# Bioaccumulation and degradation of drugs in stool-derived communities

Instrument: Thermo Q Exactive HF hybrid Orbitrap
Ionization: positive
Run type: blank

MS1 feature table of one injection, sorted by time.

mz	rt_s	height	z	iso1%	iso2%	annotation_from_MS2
90.0553	27	2.8e6	-	-	-
122.0966	28	4.5e6	1	8	-
188.0931	28	2.4e6	-	-	-
200.9958	28	5.1e6	-	-	-
226.0171	28	1.0e6	-	-	-
132.1020	30	1.5e7	-	-	-	C6H14NO2+
118.0865	30	8.5e6	-	-	-
60.0450	30	4.7e6	-	-	-
111.0205	30	1.8e6	-	-	-
89.5071	31	1.2e6	-	-	-
226.0120	31	1.1e6	-	-	-
141.9587	32	1.9e7	-	-	-
98.5124	32	6.4e6	-	-	-
86.0968	32	4.2e6	-	-	-
116.0708	32	1.5e6	-	-	-	C5H9NO2 [M+H]+
234.1336	32	1.7e6	-	-	-
124.0871	33	4.1e6	-	-	-	C6H10N3+
100.0760	33	1.6e6	-	-	-
79.0217	33	1.1e7	-	-	-
88.1125	33	3.3e6	-	-	-
110.0203	34	9.2e6	-	-	-
79.0217	35	3.5e7	1	2	-
138.9954	35	7.1e6	-	-	-
219.9726	35	3.7e6	1	5	5
72.0813	35	1.9e6	-	-	-
178.9460	35	1.2e6	-	-	-
79.0217	36	3.7e7	1	2	5
257.1432	36	4.4e6	1	13	-	C11H21N4OS+
90.0553	37	2.2e6	-	-	-
98.5124	38	5.0e6	-	-	-
110.0203	38	7.9e6	-	-	-
124.0871	38	4.3e6	-	-	-	C6H10N3+
74.0969	38	6.4e6	-	-	-
125.0711	38	3.4e6	-	-	-	C6H9N2O+
138.0914	39	1.5e6	-	-	-	C8H12NO+
110.0203	41	7.1e6	-	-	-
74.0969	41	6.8e6	-	-	-
60.0450	41	3.9e6	-	-	-
118.0865	42	6.7e6	-	-	-
88.1125	42	3.7e6	-	-	-
